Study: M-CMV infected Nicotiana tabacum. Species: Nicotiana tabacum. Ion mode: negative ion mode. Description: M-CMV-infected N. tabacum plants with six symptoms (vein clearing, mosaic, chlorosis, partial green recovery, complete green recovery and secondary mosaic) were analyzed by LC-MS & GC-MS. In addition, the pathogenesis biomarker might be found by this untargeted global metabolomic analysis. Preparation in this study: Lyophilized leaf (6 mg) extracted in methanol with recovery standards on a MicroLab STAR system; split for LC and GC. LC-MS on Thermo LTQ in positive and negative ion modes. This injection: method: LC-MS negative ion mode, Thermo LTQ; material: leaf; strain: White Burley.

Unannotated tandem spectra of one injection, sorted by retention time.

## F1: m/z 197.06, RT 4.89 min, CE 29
mz,int
180.99,573
178.99,10000
152.93,4109

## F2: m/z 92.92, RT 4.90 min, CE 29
mz,int
92.77,10000
73.96,10
60.93,23

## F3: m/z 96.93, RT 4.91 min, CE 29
mz,int
96.79,10000
52.73,231

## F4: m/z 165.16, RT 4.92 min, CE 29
mz,int
164.93,3804
148.91,7153
146.87,10000
136.84,9131
135.84,2856
132.82,3325
120.80,2629
92.79,2632
74.77,2695
73.91,2566

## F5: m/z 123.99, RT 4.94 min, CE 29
mz,int
123.96,10000
121.04,98
106.02,254
104.86,1125
97.03,150
90.74,1528
79.54,3916
61.75,4742
59.72,654

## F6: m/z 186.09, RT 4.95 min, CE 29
mz,int
168.01,6128
166.98,10000
165.93,4155
148.03,3674
146.99,4180
141.07,2554
125.00,4587
123.87,3213
122.99,1831
91.86,1998

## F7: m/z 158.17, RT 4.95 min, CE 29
mz,int
158.00,10000
138.94,97
129.00,145
114.83,134
113.92,59
112.67,144

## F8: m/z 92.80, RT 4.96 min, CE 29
mz,int
92.75,10000
72.93,5
59.94,7

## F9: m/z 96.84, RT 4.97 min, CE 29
mz,int
96.67,10000
52.74,290

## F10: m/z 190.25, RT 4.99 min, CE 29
mz,int
190.17,10000
189.47,1735

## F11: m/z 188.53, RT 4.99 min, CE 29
mz,int
188.31,10000
169.13,245
168.02,83
162.85,61
156.84,30
144.86,87
143.89,131
141.09,34
126.07,52
125.00,92

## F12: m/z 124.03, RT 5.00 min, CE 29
mz,int
123.82,10000
106.95,233
105.09,598
90.74,1177
80.88,361
79.69,2704
61.86,4223
61.23,454
59.82,871

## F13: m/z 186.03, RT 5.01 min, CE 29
mz,int
168.00,5220
167.01,10000
166.03,2322
147.92,4202
146.97,3857
140.92,3171
124.95,3638
123.96,2698
91.81,1963
90.69,1798

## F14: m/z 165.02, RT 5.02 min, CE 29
mz,int
164.92,4512
148.92,9692
146.95,10000
136.90,9946
135.92,3618
132.93,4707
120.84,3098
101.89,4026
92.77,2751
73.72,2803

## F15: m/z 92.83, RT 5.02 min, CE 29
mz,int
92.78,10000
91.93,1168

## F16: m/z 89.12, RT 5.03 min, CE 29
mz,int
70.88,10000

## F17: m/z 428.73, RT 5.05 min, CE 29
mz,int
411.34,6431
409.20,7920
384.88,10000
383.45,3789
370.72,2842
291.58,6987
248.80,2839
247.96,2700
235.00,2822
209.94,2749

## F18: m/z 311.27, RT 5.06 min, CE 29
mz,int
294.26,2014
293.15,10000
292.17,607
276.28,690
275.25,3464
200.91,4819
185.02,967
182.91,671
172.07,721
171.14,8184

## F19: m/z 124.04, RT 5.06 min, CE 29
mz,int
123.69,10000
96.76,662
90.76,1707
80.90,371
79.78,2519
79.14,1316
68.93,159
61.65,3833
60.92,294
59.64,683

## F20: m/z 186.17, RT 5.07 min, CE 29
mz,int
167.98,5435
166.91,10000
165.91,3962
148.07,4355
146.96,4114
141.01,2406
125.00,3789
123.97,3557
92.73,2344
91.87,1818

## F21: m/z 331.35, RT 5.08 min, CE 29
mz,int
331.35,2446
314.32,2140
313.36,10000

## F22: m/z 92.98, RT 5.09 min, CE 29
mz,int
92.88,10000
92.27,3989

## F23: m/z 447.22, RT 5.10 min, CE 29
mz,int
447.17,10000
432.31,346
418.16,471
417.13,2004
347.16,550
314.27,462
313.23,254
178.82,247
158.66,480
148.94,581

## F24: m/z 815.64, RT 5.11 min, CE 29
mz,int
577.41,287
560.47,2556
559.38,10000
555.26,213
538.42,2162
537.34,9912

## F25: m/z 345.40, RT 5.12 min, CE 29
mz,int
332.32,829
331.22,2625
327.25,415
314.32,2202
313.24,10000

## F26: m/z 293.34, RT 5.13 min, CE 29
mz,int
276.12,437
275.16,10000
236.04,275
186.10,248
185.16,608
171.05,2759

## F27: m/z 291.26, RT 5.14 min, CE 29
mz,int
274.17,1067
273.09,5166
247.06,2876
209.01,735
197.02,1360
193.12,622
185.95,856
185.04,10000
171.09,1114
124.90,608

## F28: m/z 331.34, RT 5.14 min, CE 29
mz,int
331.27,2563
314.33,2404
313.23,10000

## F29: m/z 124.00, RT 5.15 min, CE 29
mz,int
123.86,10000
104.90,1434
93.02,96
91.86,132
90.70,2303
79.61,3688
61.75,3294
59.80,820

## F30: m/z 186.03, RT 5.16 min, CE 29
mz,int
186.05,4121
167.84,3861
166.91,10000
166.01,3849
147.85,4121
146.97,4208
140.95,2207
124.83,3881
123.85,3428
92.78,2373

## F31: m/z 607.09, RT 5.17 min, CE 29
mz,int
565.15,3430
547.11,1730
537.16,7959
523.06,10000
518.92,1422
505.09,551
477.04,408
463.15,360
453.05,347
435.09,367

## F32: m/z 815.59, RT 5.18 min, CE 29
mz,int
577.36,226
560.35,2476
559.30,10000
555.38,214
538.37,1991
537.38,9380

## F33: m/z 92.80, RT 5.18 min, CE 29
mz,int
92.72,10000
59.98,10

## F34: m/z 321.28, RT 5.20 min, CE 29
mz,int
303.22,10000
285.32,322
277.27,1829
263.20,676
207.09,233
165.00,658
96.86,266

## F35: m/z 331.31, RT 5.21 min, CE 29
mz,int
331.22,2561
314.25,2341
313.25,10000

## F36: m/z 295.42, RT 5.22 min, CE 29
mz,int
295.29,291
278.25,1875
277.07,10000
251.09,238
186.09,257
184.90,225
172.08,709
170.99,7642

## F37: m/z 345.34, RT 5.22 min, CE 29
mz,int
332.33,707
331.26,2739
327.34,341
314.22,2262
313.20,10000

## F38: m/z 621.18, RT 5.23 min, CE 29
mz,int
579.20,2140
561.06,1038
551.14,1888
537.14,10000
533.06,347
519.09,571
477.16,414

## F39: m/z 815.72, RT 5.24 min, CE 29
mz,int
560.39,2393
559.43,10000
555.51,253
538.38,1901
537.37,8506

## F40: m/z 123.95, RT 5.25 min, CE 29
mz,int
123.74,10000
107.05,108
104.92,570
103.93,193
96.94,142
94.98,94
90.83,2411
79.68,2426
61.78,4009
59.74,1194

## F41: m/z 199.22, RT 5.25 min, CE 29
mz,int
199.11,10000
182.95,74
180.93,255

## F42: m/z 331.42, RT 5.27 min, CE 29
mz,int
331.31,2487
314.27,2338
313.26,10000

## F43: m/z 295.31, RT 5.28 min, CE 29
mz,int
278.24,1425
277.19,6895
252.26,2343
251.15,10000
185.02,1606
171.08,2220
155.04,5513
150.99,2415
139.00,1207
125.01,1371

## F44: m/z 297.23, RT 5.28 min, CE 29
mz,int
297.10,6602
280.22,1868
279.22,10000
198.04,1077
183.97,872
182.91,1968
171.15,1322
157.09,2128
156.48,1141
155.03,3325

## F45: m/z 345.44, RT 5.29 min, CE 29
mz,int
332.28,687
331.19,2700
327.30,303
314.25,2238
313.24,10000

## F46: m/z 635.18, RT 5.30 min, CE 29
mz,int
593.18,1048
575.16,460
551.07,10000
533.17,421
491.22,336
467.20,351
449.20,248

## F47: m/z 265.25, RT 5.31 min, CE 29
mz,int
265.17,381
221.22,606
96.72,10000

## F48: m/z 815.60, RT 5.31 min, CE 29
mz,int
577.43,271
560.31,2891
559.27,10000
538.27,1298
537.32,7217

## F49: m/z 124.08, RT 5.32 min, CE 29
mz,int
123.86,10000
120.95,155
108.88,164
107.98,238
104.85,255
90.84,2207
79.74,2072
78.87,652
69.07,171
61.67,4242

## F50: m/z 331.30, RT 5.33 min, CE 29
mz,int
331.23,2333
314.28,2179
313.27,10000

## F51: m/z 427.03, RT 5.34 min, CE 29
mz,int
213.15,10000

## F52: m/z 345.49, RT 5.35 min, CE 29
mz,int
332.35,685
331.38,2690
327.36,220
314.33,1956
313.38,10000

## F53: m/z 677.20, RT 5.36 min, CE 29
mz,int
635.05,1765
617.09,457
593.08,10000
551.09,216
533.08,546
509.24,667

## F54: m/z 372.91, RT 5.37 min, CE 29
mz,int
373.21,256
359.32,767
356.93,314
356.10,204
355.20,478
354.39,471
341.34,3674
340.72,295
331.49,240
311.19,10000

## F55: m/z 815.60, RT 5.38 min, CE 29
mz,int
560.43,2612
559.39,10000
555.42,203
538.40,969
537.38,5010

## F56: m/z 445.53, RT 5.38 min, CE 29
mz,int
428.48,458
427.43,1429
416.39,1324
415.39,4141
332.38,470
331.36,2069
314.34,2092
313.35,10000
295.21,507
190.93,1250

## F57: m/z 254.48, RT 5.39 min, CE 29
mz,int
254.43,10000
236.57,191
235.45,485
234.41,2460
233.42,327
211.13,133
209.10,159
178.93,93
153.04,72
100.92,50

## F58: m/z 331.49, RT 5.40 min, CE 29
mz,int
331.30,2438
314.22,2390
313.18,10000

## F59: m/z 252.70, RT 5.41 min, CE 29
mz,int
252.43,10000
235.28,1006
234.48,784
233.45,6916
232.63,3558
221.11,708
209.20,2999
207.37,1208
161.08,907
112.78,838

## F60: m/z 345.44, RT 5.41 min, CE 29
mz,int
332.28,678
331.30,2781
327.20,217
314.31,2343
313.28,10000

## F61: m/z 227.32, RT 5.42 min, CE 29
mz,int
227.07,10000
210.30,125
209.21,604
208.19,223
198.16,82
183.12,101
180.97,87
167.02,78

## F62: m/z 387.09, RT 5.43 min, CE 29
mz,int
387.44,312
371.15,545
325.20,10000

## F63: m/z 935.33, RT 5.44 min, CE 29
mz,int
675.29,3059
657.21,10000
565.43,252
555.66,235
415.23,527
397.25,2766
379.02,4155
287.18,219
277.15,2299

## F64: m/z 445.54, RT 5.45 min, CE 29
mz,int
428.41,493
427.36,1398
416.45,1241
415.33,3911
332.43,418
331.40,1877
314.24,2173
313.25,10000
295.23,499
190.92,1284

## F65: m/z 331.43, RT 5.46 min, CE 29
mz,int
331.24,2489
314.30,2301
313.29,10000

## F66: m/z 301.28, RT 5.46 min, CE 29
mz,int
301.20,6426
286.03,3848
285.26,2639
284.02,3328
283.03,5801
282.07,5522
269.27,6050
257.20,6558
212.98,4963
168.87,10000

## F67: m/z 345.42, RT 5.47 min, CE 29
mz,int
332.27,770
331.20,2578
327.29,210
314.24,2354
313.19,10000

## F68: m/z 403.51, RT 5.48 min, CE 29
mz,int
388.36,3035
387.33,10000
385.41,264
332.36,410
331.34,1593
314.44,1554
313.35,8271
148.76,1190

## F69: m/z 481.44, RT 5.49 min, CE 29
mz,int
425.24,291
410.34,1630
409.37,10000

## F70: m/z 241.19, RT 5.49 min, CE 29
mz,int
241.09,10000
225.15,5928
224.15,564
223.18,734
222.13,187
198.09,125
197.07,322
181.17,3337
179.00,177

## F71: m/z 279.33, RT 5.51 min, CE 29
mz,int
279.27,226
276.19,343
262.19,2339
261.14,10000
260.13,348
259.13,418
248.25,268
243.17,270
235.07,205
234.22,338

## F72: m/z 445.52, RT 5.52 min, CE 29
mz,int
428.42,532
427.36,1486
416.52,1222
415.41,3657
332.37,465
331.30,1707
314.37,1857
313.39,10000
295.32,477
190.93,1118

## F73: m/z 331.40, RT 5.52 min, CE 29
mz,int
331.27,2397
314.24,2305
313.24,10000

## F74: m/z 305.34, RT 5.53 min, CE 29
mz,int
287.23,10000

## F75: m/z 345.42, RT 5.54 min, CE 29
mz,int
332.32,767
331.28,2678
314.31,2356
313.32,10000

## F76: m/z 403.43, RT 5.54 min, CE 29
mz,int
388.27,3091
387.31,10000
385.36,275
332.35,394
331.34,1615
314.35,1506
313.40,8115
148.79,1138

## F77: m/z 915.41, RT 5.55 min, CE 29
mz,int
677.17,2749
659.21,9951
656.97,423
653.29,3340
635.18,9614
415.14,646
397.17,6069
379.19,10000
287.05,574
279.34,2888

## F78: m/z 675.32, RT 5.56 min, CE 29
mz,int
415.30,2776
397.22,10000
305.23,615
287.12,331
277.11,231
234.97,570

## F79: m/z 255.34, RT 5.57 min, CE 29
mz,int
255.26,10000
238.16,73
237.09,887
226.25,62
225.16,50
209.87,83
142.11,60

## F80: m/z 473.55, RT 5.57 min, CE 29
mz,int
473.35,10000
459.41,293
458.41,1423
457.42,1001
444.25,115
443.32,156
268.08,82
267.07,338
206.00,290
205.08,1160

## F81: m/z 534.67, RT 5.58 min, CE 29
mz,int
517.63,2595
505.45,2861
443.20,2031
403.37,9102
402.17,2113
401.41,3037
299.19,2136
256.38,3025
255.24,10000
235.08,2737

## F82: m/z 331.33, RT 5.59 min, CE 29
mz,int
331.27,2515
314.33,2157
313.30,10000

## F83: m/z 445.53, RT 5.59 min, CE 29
mz,int
428.46,660
427.48,1411
416.43,1227
415.31,4202
332.31,383
331.29,1879
314.26,2300
313.24,10000
295.28,500
190.83,1241

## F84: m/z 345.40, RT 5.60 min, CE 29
mz,int
332.25,728
331.23,2637
314.25,2236
313.29,10000

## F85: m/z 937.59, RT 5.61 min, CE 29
mz,int
908.64,3638
907.61,10000
905.63,637
628.28,433
555.28,4038
540.37,323
497.29,336

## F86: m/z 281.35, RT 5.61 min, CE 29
mz,int
281.22,10000
278.94,204
264.96,225
264.32,2150
263.25,9575
262.32,221
237.05,278
219.02,268
208.29,214
96.72,248

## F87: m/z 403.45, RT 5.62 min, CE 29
mz,int
388.40,3074
387.39,10000
385.44,251
332.24,455
331.27,1658
314.30,1702
313.30,7520
148.87,1123

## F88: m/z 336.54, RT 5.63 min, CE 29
mz,int
320.51,1609
319.34,4636
318.37,2012
317.35,10000
316.34,1443
315.37,6172
304.31,1071
293.27,945
292.61,929
163.06,1387

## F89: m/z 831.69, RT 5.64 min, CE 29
mz,int
742.72,3020
741.71,9028
700.81,3181
699.67,10000
575.37,1456
571.43,1281
554.38,1448
553.31,6597
391.30,3616
255.14,2402

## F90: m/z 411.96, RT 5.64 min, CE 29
mz,int
410.15,9019
394.50,2839
393.18,10000
379.43,4392
368.19,2693
367.29,4221
366.40,5894
365.25,5513
349.34,5889
275.01,2285

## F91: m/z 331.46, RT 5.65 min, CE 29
mz,int
331.31,2451
314.27,2341
313.28,10000

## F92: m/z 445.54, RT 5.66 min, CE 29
mz,int
428.44,656
427.42,1449
416.31,1226
415.39,3796
332.27,407
331.19,1707
314.31,2036
313.25,10000
295.33,457
191.01,1247

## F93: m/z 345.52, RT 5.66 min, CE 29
mz,int
332.38,753
331.30,2625
314.29,2429
313.25,10000

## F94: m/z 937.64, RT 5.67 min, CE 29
mz,int
908.63,4282
907.65,10000
905.57,602
628.22,419
555.24,3872
540.42,392
497.31,331

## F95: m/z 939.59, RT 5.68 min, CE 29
mz,int
909.63,3909
908.65,7690
907.76,10000
907.12,1263
906.02,257
628.41,391
556.27,1749
555.29,1862
497.34,466

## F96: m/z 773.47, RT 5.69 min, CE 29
mz,int
641.75,906
513.06,1032
277.18,10000

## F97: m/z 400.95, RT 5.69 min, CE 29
mz,int
401.28,3364
385.52,2686
383.58,7075
382.57,5933
357.55,2942
356.80,3335
341.15,2793
329.26,1952
312.28,2693
311.31,10000

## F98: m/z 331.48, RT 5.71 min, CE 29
mz,int
331.22,2466
314.32,2335
313.31,10000

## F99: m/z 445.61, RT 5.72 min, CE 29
mz,int
428.36,508
427.41,1365
416.42,1298
415.46,4050
332.34,471
331.31,1953
314.34,2118
313.22,10000
295.22,513
191.06,1217

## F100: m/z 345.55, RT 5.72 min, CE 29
mz,int
332.32,660
331.29,2698
314.35,2374
313.32,10000
